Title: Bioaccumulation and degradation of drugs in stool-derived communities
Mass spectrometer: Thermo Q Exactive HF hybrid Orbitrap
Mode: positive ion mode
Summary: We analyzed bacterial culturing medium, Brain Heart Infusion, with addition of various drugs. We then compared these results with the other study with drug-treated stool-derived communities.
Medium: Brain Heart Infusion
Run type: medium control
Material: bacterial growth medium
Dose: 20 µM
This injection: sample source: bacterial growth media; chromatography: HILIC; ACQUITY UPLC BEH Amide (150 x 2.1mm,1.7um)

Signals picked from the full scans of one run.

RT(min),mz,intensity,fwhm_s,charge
0.34,72.081,3.9e6,3,-
0.34,464.723,3.1e6,2,1
0.34,115.123,2.7e6,1,-
0.34,140.962,2.4e6,1,-
0.34,235.913,1.9e6,1,-
0.34,142.959,1.9e6,2,1
0.34,88.076,1.9e6,1,-
0.34,233.915,1.8e6,1,-
0.34,72.938,1.8e6,2,-
0.34,286.892,1.7e6,1,-
0.34,366.798,1.4e6,2,-
0.34,313.144,1.3e6,4,-
0.34,208.191,1.3e6,1,-
0.34,137.107,1.3e6,1,-
0.34,145.954,1.2e6,3,-
0.34,143.154,1.2e6,1,-
0.34,145.979,1.2e6,1,-
0.34,100.932,1.1e6,2,-
0.34,104.107,8.8e5,1,-
0.34,462.727,8.4e5,1,-
0.34,259.894,8.3e5,1,-
0.34,95.974,8.3e5,2,-
0.34,201.139,8.2e5,1,-
0.34,130.098,8.2e5,1,-
0.34,118.123,8.0e5,1,-
0.34,156.150,7.7e5,1,-
0.34,314.850,6.2e5,2,-
0.34,368.793,6.1e5,1,-
0.34,114.964,6.0e5,2,-
0.34,112.076,5.8e5,2,-
0.34,158.118,5.6e5,1,-
0.34,131.930,5.1e5,1,-
0.34,147.978,4.9e5,2,-
0.34,300.897,4.2e5,1,-
0.34,146.948,4.1e5,1,-
0.34,98.970,3.7e5,1,-
0.34,285.894,4.2e6,2,-
0.34,336.803,3.1e6,1,-
0.34,118.065,2.7e6,8,-
0.34,140.996,2.7e6,6,-
0.34,303.904,2.3e6,2,-
0.34,505.749,2.2e6,2,1
0.34,111.969,1.5e6,2,-
0.34,364.798,1.5e6,2,-
0.34,157.974,1.4e6,1,-
0.34,110.522,1.2e6,1,-
0.34,128.951,1.1e6,3,-
0.34,161.970,1.0e6,2,-
0.34,116.972,1.0e6,1,-
0.34,409.820,9.9e5,2,-
0.34,107.518,8.4e5,2,-
0.34,291.885,7.9e5,3,-
0.34,130.967,7.3e5,3,-
0.34,309.895,6.6e5,2,-
0.34,304.902,6.3e5,1,-
0.34,384.808,5.9e5,1,-
0.34,163.965,5.7e5,2,-
0.34,334.808,5.4e5,2,-
0.34,98.962,5.4e5,2,-
0.34,210.058,5.0e5,2,-
0.34,212.074,4.9e5,2,-
0.34,313.929,4.7e5,3,-
0.34,70.066,4.7e5,5,-
0.34,152.995,4.7e5,6,-
0.34,338.804,4.6e5,1,-
0.34,108.518,4.5e5,3,-
0.34,114.957,4.4e5,1,-
0.34,112.956,4.3e5,2,-
0.34,112.967,3.7e5,2,-
0.34,327.008,3.4e5,4,-
0.34,142.956,3.4e5,2,-
0.34,82.228,3.4e5,2,-
0.35,125.071,1.5e6,4,-
0.35,188.979,9.8e5,6,-
0.35,327.918,9.7e5,3,-
0.35,433.819,8.5e5,3,-
0.35,332.911,8.5e5,3,-
0.35,377.829,6.5e5,2,-
0.35,129.959,6.4e5,7,-
0.35,125.972,5.1e5,5,-
0.35,96.972,3.7e5,2,-
0.35,326.920,2.7e6,3,-
0.35,180.159,1.4e6,13,-
0.35,692.346,9.3e5,2,1
0.35,536.166,8.6e5,2,-
0.35,708.511,6.5e5,2,1
0.35,537.165,5.7e5,2,-
0.35,400.845,5.0e5,3,-
0.35,96.962,3.5e5,4,-
0.36,448.291,1.1e6,2,-
0.36,680.480,9.4e5,2,1
0.36,355.876,6.5e5,2,-
0.36,209.946,4.2e5,4,-
0.36,663.454,3.9e5,2,-
0.36,654.332,3.5e5,2,-
0.37,403.233,1.8e6,2,1
0.37,141.983,1.8e6,6,-
0.37,166.098,1.5e6,3,-
0.37,488.194,1.1e6,2,-
0.37,279.159,6.7e5,3,-
0.37,490.192,5.9e5,2,-
0.37,477.365,1.2e6,2,-
0.37,142.991,9.8e5,6,-
0.37,358.202,9.6e5,2,-
0.37,219.196,8.4e5,2,-
0.37,201.991,7.9e5,3,-
0.37,236.222,6.2e5,2,-
0.37,183.030,5.5e5,7,-
0.37,374.254,4.7e5,2,-
0.37,207.124,4.5e5,4,-
0.38,351.235,4.1e6,2,1
0.38,177.112,3.8e6,2,-
0.38,614.464,2.4e6,1,-
0.38,222.170,2.4e6,2,-
0.38,605.392,1.6e6,2,1
0.38,194.139,1.4e6,2,-
0.38,338.342,1.4e6,2,-
0.38,207.138,9.5e5,2,-
0.38,460.311,5.1e5,2,-
0.38,585.400,4.0e5,3,-
0.39,179.154,2.4e6,2,-
0.39,213.139,1.8e6,2,-
0.39,380.337,7.0e5,2,-
0.39,158.154,6.3e5,4,-
0.39,188.128,6.1e5,2,-
0.39,393.220,5.0e5,2,-
0.39,384.347,4.1e5,3,-
0.39,459.241,4.8e6,2,1
0.39,293.186,4.5e6,2,1
0.39,559.165,3.7e6,2,1
0.39,600.192,3.4e6,2,1
0.39,172.956,2.6e6,2,-
0.39,130.050,2.4e6,2,-
0.39,359.316,2.1e6,2,-
0.39,217.107,2.0e6,2,-
0.39,239.128,1.9e6,3,-
0.39,163.075,1.7e6,2,-
0.39,454.262,1.5e6,2,-
0.39,248.148,1.5e6,2,-
0.39,500.267,1.3e6,2,-
0.39,94.065,9.9e5,2,-
0.39,178.123,9.1e5,2,-
0.39,175.119,9.0e5,4,-
0.39,165.139,6.9e5,2,-
0.39,199.975,6.0e5,2,-
0.39,557.171,5.4e5,2,-
0.39,213.983,5.1e5,2,-
0.39,502.267,4.6e5,2,-
0.39,421.251,4.4e5,2,-
0.39,598.196,4.1e5,2,-
0.39,180.022,3.6e5,4,-
0.39,192.138,3.3e5,4,-
0.40,531.134,4.3e6,2,1
0.40,572.161,4.0e6,2,1
0.40,331.284,3.5e6,2,1
0.40,234.132,3.4e6,2,-
0.40,426.230,2.2e6,2,-
0.40,472.236,2.0e6,2,-
0.40,135.092,1.8e6,2,-
0.40,369.246,1.8e6,2,-
0.40,250.165,1.7e6,2,-
0.40,226.012,1.3e6,6,-
0.40,391.292,1.0e6,2,-
0.40,151.123,9.9e5,2,-
0.40,64.016,9.2e5,2,-
0.40,147.113,9.1e5,6,-
0.40,313.274,8.8e5,3,-
0.40,174.953,7.4e5,2,-
0.40,376.342,7.2e5,2,-
0.40,239.237,5.4e5,2,-
0.40,570.166,5.2e5,2,-
0.40,290.186,3.8e5,2,-
0.41,355.284,3.4e6,1,-
0.41,345.264,3.0e6,2,-
0.41,373.295,2.8e6,2,-
0.41,222.185,2.3e6,3,-
0.41,207.086,2.0e6,2,-
0.41,285.181,1.8e6,2,-
0.41,401.240,1.6e6,1,-
0.41,348.311,1.4e6,3,-
0.41,303.207,1.4e6,2,-
0.41,224.113,1.3e6,2,-
0.41,164.107,1.1e6,3,-
0.41,150.091,1.0e6,3,-
0.41,529.139,5.8e5,2,-
0.41,341.924,5.7e5,12,-
0.41,262.074,5.2e5,2,-
0.41,119.086,3.6e6,1,-
0.41,73.065,3.4e6,2,-
0.41,311.185,3.0e6,2,-
0.41,151.075,2.8e6,2,-
0.41,387.193,2.1e6,1,-
0.41,281.139,1.5e6,2,-
0.41,229.133,1.4e6,2,-
0.41,267.170,1.4e6,2,-
0.41,133.065,1.3e6,2,-
0.41,117.091,1.1e6,3,-
0.41,228.196,1.1e6,1,-
0.41,404.220,1.0e6,2,-
0.41,209.165,1.0e6,1,-
